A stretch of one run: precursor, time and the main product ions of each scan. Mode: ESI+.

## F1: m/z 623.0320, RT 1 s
623.0321: 86, 559.0208: 5, 558.0194: 33, 541.0101: 13, 540.0057: 100, 478.9871: 6, 477.9875: 40, 475.9927: 28, 457.9803: 7, 456.9930: 4, 455.9860: 21, 415.9739: 16, 413.9764: 18, 393.9701: 25, 391.9745: 4, 373.9660: 4, 371.9633: 3, 353.9565: 6, 352.9458: 4, 351.9587: 12, 349.9668: 4, 333.9482: 5, 331.9511: 15, 329.9595: 5, 311.9506: 4, 309.9530: 4, 291.9390: 6, 290.9283: 4, 289.9409: 9, 287.9483: 4, 274.9315: 4, 269.9359: 5, 248.9795: 3, 247.9300: 3, 245.9356: 4, 125.9917: 3

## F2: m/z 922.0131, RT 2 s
922.0153: 100, 789.9229: 3, 677.9618: 2, 630.7353: 2, 565.9590: 3, 565.9046: 2

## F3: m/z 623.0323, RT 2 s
623.0320: 93, 602.0197: 3, 559.0226: 4, 558.0154: 29, 541.0081: 12, 540.0064: 100, 478.9875: 5, 477.9874: 40, 475.9921: 25, 457.9846: 7, 455.9857: 21, 415.9711: 15, 413.9736: 14, 395.9644: 5, 393.9702: 22, 391.9709: 3, 373.9683: 5, 354.9398: 3, 353.9551: 5, 351.9583: 9, 333.9474: 4, 331.9496: 12, 329.9561: 5, 311.9451: 4, 291.9326: 4, 290.9296: 4, 289.9414: 7, 287.9495: 4, 274.9327: 4, 247.9342: 3, 245.9360: 3, 125.9909: 4

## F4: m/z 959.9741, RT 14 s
906.8444: 8, 651.8118: 6, 582.8396: 11, 566.9094: 7, 566.8725: 7, 525.9062: 8, 514.8721: 8, 498.9014: 18, 485.9544: 11, 446.8986: 16, 440.8245: 6, 431.8975: 8, 430.9092: 47, 430.8393: 9, 378.8978: 14, 378.8608: 6, 362.9264: 19, 297.0707: 7, 296.0735: 16, 285.9166: 6, 280.0893: 36, 260.8972: 7, 259.8945: 9, 258.8996: 15, 255.9775: 8, 244.9287: 17, 242.9262: 70, 242.8769: 9, 226.9485: 100, 221.0076: 8, 200.9430: 7, 174.9382: 12, 158.9646: 19, 122.9215: 7, 106.9516: 9, 104.1023: 8

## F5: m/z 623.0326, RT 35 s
623.0326: 82, 559.0146: 3, 558.0179: 34, 541.0089: 13, 540.0050: 100, 494.0037: 3, 478.9838: 6, 477.9895: 41, 475.9901: 24, 457.9844: 8, 455.9868: 22, 415.9701: 17, 414.9637: 4, 413.9756: 16, 395.9677: 5, 393.9683: 23, 391.9703: 4, 373.9677: 4, 371.9663: 4, 353.9568: 6, 352.9435: 5, 351.9585: 8, 349.9604: 4, 333.9547: 4, 331.9551: 13, 329.9501: 3, 311.9468: 5, 291.9361: 5, 290.9285: 5, 289.9453: 6, 287.9435: 5, 269.9362: 5, 248.9790: 3, 247.9313: 3, 204.9724: 3, 125.9916: 5

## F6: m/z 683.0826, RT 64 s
623.0256: 17, 622.0358: 100, 540.0010: 11, 415.8878: 5, 310.0018: 5

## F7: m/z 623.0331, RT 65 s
623.0320: 96, 602.0230: 4, 559.0235: 4, 558.0165: 34, 541.0067: 13, 540.0060: 100, 478.9925: 5, 477.9897: 44, 475.9922: 23, 457.9823: 8, 455.9872: 19, 416.9685: 3, 415.9719: 14, 413.9773: 17, 411.9805: 4, 395.9656: 5, 393.9708: 22, 391.9774: 4, 373.9649: 4, 353.9544: 5, 352.9439: 5, 351.9586: 8, 333.9485: 5, 331.9517: 12, 329.9571: 4, 309.9529: 3, 292.9270: 4, 291.9399: 5, 290.9258: 5, 289.9428: 8, 287.9455: 5, 274.9344: 4, 269.9369: 4, 245.9370: 4, 204.9735: 4, 125.9924: 4

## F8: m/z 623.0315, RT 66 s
623.0327: 88, 559.0223: 3, 558.0171: 36, 541.0083: 14, 540.0063: 100, 478.9947: 4, 477.9874: 44, 475.9906: 21, 457.9819: 7, 455.9865: 22, 416.9636: 4, 415.9722: 14, 413.9742: 14, 411.9802: 3, 395.9657: 4, 393.9701: 23, 353.9547: 5, 351.9579: 10, 333.9481: 6, 331.9529: 11, 292.9267: 3, 291.9339: 5, 290.9234: 4, 290.0075: 3, 289.9426: 8, 287.9477: 5, 269.9375: 5, 248.9793: 4, 125.9912: 6

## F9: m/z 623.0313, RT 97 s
623.0305: 90, 559.0223: 4, 558.0153: 37, 541.0070: 13, 540.0076: 100, 478.9940: 5, 477.9881: 39, 475.9926: 24, 457.9708: 6, 455.9898: 21, 415.9715: 14, 413.9747: 15, 395.9649: 5, 393.9696: 24, 391.9750: 4, 373.9654: 5, 353.9556: 5, 352.9428: 5, 351.9587: 9, 349.9640: 4, 333.9497: 4, 331.9512: 14, 329.9582: 5, 311.9468: 3, 309.9522: 4, 291.9333: 5, 290.9306: 6, 289.9420: 6, 287.9476: 6, 269.9353: 5

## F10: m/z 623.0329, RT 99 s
623.0317: 85, 559.0198: 3, 558.0171: 32, 541.0094: 11, 540.0065: 100, 478.9878: 4, 477.9890: 41, 475.9919: 23, 457.9879: 8, 455.9863: 22, 415.9717: 16, 413.9772: 18, 411.9849: 3, 395.9663: 6, 393.9696: 23, 373.9597: 4, 353.9562: 5, 352.9432: 4, 351.9579: 10, 333.9499: 5, 331.9535: 14, 329.9557: 3, 311.9486: 4, 291.9359: 4, 290.9264: 5, 289.9451: 8, 287.9504: 6, 274.9325: 3, 269.9357: 4, 248.9782: 4, 247.9287: 4, 204.9756: 3

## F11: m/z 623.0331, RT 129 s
623.0310: 91, 559.0184: 5, 558.0175: 35, 541.0052: 14, 540.0082: 100, 495.9983: 4, 493.9990: 3, 478.9890: 6, 477.9902: 41, 475.9928: 22, 457.9861: 6, 455.9882: 22, 416.9631: 4, 415.9721: 16, 413.9757: 16, 395.9687: 6, 393.9691: 22, 373.9614: 4, 353.9551: 5, 352.9396: 3, 351.9568: 10, 333.9494: 4, 331.9506: 14, 329.9594: 4, 311.9506: 4, 291.9362: 6, 290.9286: 5, 289.9430: 10, 287.9473: 6, 274.9333: 4, 269.9339: 4, 204.9745: 4, 125.9898: 4

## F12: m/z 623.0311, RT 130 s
623.0328: 89, 559.0241: 4, 558.0176: 34, 541.0078: 12, 540.0053: 100, 478.9845: 6, 477.9906: 43, 475.9961: 22, 457.9786: 7, 455.9865: 21, 416.9587: 3, 415.9717: 16, 413.9742: 16, 395.9657: 4, 393.9704: 24, 391.9747: 3, 373.9579: 4, 353.9529: 7, 352.9476: 5, 351.9615: 9, 349.9596: 4, 333.9477: 3, 331.9511: 15, 329.9581: 5, 311.9447: 5, 309.9515: 4, 291.9357: 4, 290.9287: 3, 289.9432: 7, 287.9474: 7, 269.9359: 5, 204.9737: 4, 125.9917: 4

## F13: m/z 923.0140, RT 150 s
923.0154: 27, 789.9990: 7, 644.0277: 3, 303.0703: 4, 302.0775: 20, 301.0722: 100, 301.0090: 8, 226.0221: 6

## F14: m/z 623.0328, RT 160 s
623.0323: 100, 602.0201: 4, 559.0204: 5, 558.0186: 30, 541.0049: 12, 540.0051: 98, 496.0017: 3, 478.9843: 5, 477.9898: 34, 475.9893: 23, 457.9844: 8, 455.9855: 21, 415.9737: 16, 413.9750: 15, 395.9635: 4, 393.9710: 21, 373.9620: 5, 353.9513: 4, 351.9598: 8, 333.9484: 5, 331.9523: 12, 329.9571: 4, 311.9496: 4, 291.9418: 4, 290.9260: 4, 289.9402: 7, 287.9421: 5, 245.9384: 3, 204.9715: 4, 125.9914: 4

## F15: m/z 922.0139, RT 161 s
922.0123: 100, 789.9886: 3, 684.9616: 2, 678.9336: 2, 644.0137: 3, 622.0396: 2, 519.5437: 2, 304.0786: 3, 303.0706: 3, 302.0760: 12, 302.0216: 3, 301.0706: 81, 300.9924: 4, 279.0897: 3, 226.0257: 3

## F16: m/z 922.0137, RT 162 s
922.0168: 100, 903.1054: 2, 789.9529: 3, 677.9748: 3, 594.2281: 2, 479.5340: 2, 303.0619: 4, 302.0724: 7, 301.0732: 45, 267.1115: 2

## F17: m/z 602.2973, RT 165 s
602.3030: 79, 428.2635: 6, 427.2711: 21, 426.2624: 100, 424.2425: 13, 417.3676: 7, 394.0019: 5, 339.0989: 5, 337.1875: 6, 292.9524: 5, 276.1103: 5, 183.1526: 6

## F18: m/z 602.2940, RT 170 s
602.2961: 84, 600.2957: 5, 600.2648: 5, 428.2664: 8, 428.2045: 4, 427.2642: 33, 427.1728: 2, 426.2612: 100, 426.1600: 4, 425.2392: 4, 424.2353: 6, 372.2031: 2, 248.1232: 2, 243.0986: 2, 216.9164: 2, 169.0637: 2, 151.0797: 2, 113.0915: 2, 110.0798: 2

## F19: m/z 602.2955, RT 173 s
602.2957: 69, 428.2680: 4, 427.2669: 25, 427.1624: 2, 426.2622: 100, 372.2082: 2, 169.0607: 2

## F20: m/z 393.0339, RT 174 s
393.0308: 5, 331.9524: 6, 314.0788: 18, 314.0417: 5, 313.0738: 100, 303.1211: 4, 296.0668: 10, 296.0352: 6, 295.0704: 64, 295.0208: 11, 294.0743: 22, 293.0724: 93, 281.0952: 5, 280.9018: 5, 280.0413: 7, 275.0656: 40, 273.0691: 11, 267.1059: 6, 260.0409: 7, 255.0532: 11, 255.0273: 8, 253.0503: 5, 247.0670: 28, 247.0171: 8, 243.0912: 6, 228.1243: 4, 227.0585: 4, 142.9350: 5, 136.0671: 4, 127.9598: 4

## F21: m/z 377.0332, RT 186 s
342.0244: 8, 341.0154: 45, 339.0374: 4, 337.1987: 4, 313.0839: 6, 311.0524: 4, 296.0658: 5, 295.0659: 20, 280.0563: 6, 279.0666: 9, 279.0363: 5, 278.0587: 22, 277.0579: 100, 269.9425: 4, 261.0536: 4, 257.0614: 8, 257.0210: 6, 255.1480: 4, 249.0652: 12, 242.0841: 5, 241.0921: 5, 229.0957: 5, 229.0515: 11, 184.1216: 4

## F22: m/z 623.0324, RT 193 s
623.0328: 88, 559.0211: 5, 558.0154: 37, 541.0064: 12, 540.0068: 100, 478.9897: 5, 477.9889: 47, 475.9916: 22, 457.9814: 5, 455.9885: 21, 416.9576: 4, 415.9714: 17, 413.9757: 19, 395.9618: 5, 393.9686: 24, 391.9736: 4, 373.9622: 5, 353.9548: 5, 351.9593: 9, 333.9490: 4, 331.9538: 12, 329.9529: 5, 291.9362: 6, 290.9277: 5, 289.9452: 9, 269.9435: 4, 245.9365: 3, 125.9909: 5

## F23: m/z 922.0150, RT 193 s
922.0090: 100, 789.9982: 3, 677.9595: 3, 609.2553: 2, 512.2373: 2, 476.9961: 3, 250.0356: 3

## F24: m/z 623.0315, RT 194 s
623.0343: 85, 602.0290: 3, 559.0272: 5, 558.0184: 33, 541.0103: 12, 540.0060: 100, 478.9885: 6, 477.9874: 38, 475.9924: 20, 457.9830: 7, 455.9855: 18, 415.9711: 14, 413.9756: 14, 411.9766: 4, 395.9649: 5, 393.9702: 23, 391.9721: 4, 373.9672: 5, 353.9514: 6, 352.9455: 4, 351.9586: 11, 349.9615: 5, 333.9481: 5, 331.9525: 14, 329.9566: 6, 311.9494: 4, 309.9529: 4, 292.9235: 4, 291.9355: 3, 290.9272: 5, 289.9432: 7, 287.9505: 5, 269.9344: 6, 267.9448: 3, 245.9371: 4, 125.9900: 4

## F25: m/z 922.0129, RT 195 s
922.0095: 100, 790.0082: 3, 747.4694: 2, 685.0569: 2, 565.9633: 3, 453.9327: 3

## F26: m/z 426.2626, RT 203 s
426.2628: 100, 380.1671: 3, 344.2431: 8, 326.2350: 20, 316.0102: 3, 311.1542: 3, 299.1070: 4, 291.1275: 3, 268.1500: 5, 268.0573: 3, 267.1762: 4, 253.1765: 4, 249.0616: 3, 239.1084: 4, 219.1342: 5, 208.0494: 4, 187.1094: 5, 184.0771: 4, 165.1236: 4, 155.1678: 3, 123.1184: 9, 123.0851: 3, 123.0483: 3

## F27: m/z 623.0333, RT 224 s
623.0324: 98, 602.0384: 3, 559.0201: 4, 558.0175: 36, 541.0094: 13, 540.0053: 100, 478.9799: 6, 477.9892: 35, 475.9920: 21, 457.9827: 6, 456.9889: 3, 455.9873: 18, 415.9717: 15, 413.9762: 15, 395.9623: 5, 393.9695: 26, 391.9727: 3, 373.9652: 4, 353.9554: 5, 352.9436: 3, 351.9575: 9, 333.9444: 3, 331.9528: 12, 311.9442: 3, 291.9388: 5, 290.9252: 5, 289.9400: 7, 287.9438: 6, 274.9303: 4, 269.9335: 4, 247.9323: 3, 125.9906: 4

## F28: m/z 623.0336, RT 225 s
623.0333: 90, 602.0197: 4, 559.0191: 5, 558.0192: 34, 541.0088: 12, 540.0064: 100, 478.9872: 5, 477.9886: 40, 477.0017: 3, 475.9943: 26, 457.9816: 6, 455.9855: 22, 415.9702: 14, 413.9775: 17, 395.9646: 5, 393.9702: 24, 391.9719: 4, 353.9558: 5, 352.9486: 3, 351.9606: 11, 349.9660: 4, 333.9476: 4, 331.9531: 11, 329.9590: 5, 311.9495: 4, 292.9245: 3, 291.9400: 4, 290.9275: 5, 289.9393: 9, 287.9453: 5, 274.9289: 3, 269.9312: 3, 204.9732: 4, 125.9924: 6

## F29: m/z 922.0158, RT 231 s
922.0117: 100, 902.3613: 2, 789.9964: 5, 677.9830: 3, 577.2566: 2, 487.2700: 2, 485.1117: 2, 460.2787: 2, 380.1674: 2, 358.1395: 2, 317.0116: 2, 315.1183: 2, 199.0210: 4, 157.0908: 2

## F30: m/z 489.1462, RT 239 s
489.1479: 2, 329.1010: 1, 328.0978: 18, 327.0930: 100, 326.9968: 2, 313.0841: 1, 308.0916: 4, 307.0893: 20, 296.0754: 2, 296.0531: 2, 295.0688: 16, 287.0794: 1, 276.0553: 1, 275.0635: 6, 273.0537: 2, 255.0636: 2, 247.0639: 2, 227.0586: 1

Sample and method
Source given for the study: animalia
Instrument: maXis
Preparation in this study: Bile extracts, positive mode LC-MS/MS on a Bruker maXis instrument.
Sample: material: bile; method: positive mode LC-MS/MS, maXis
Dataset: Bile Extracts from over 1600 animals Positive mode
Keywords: Bile Acids, Animals, Bile Salts
Accession: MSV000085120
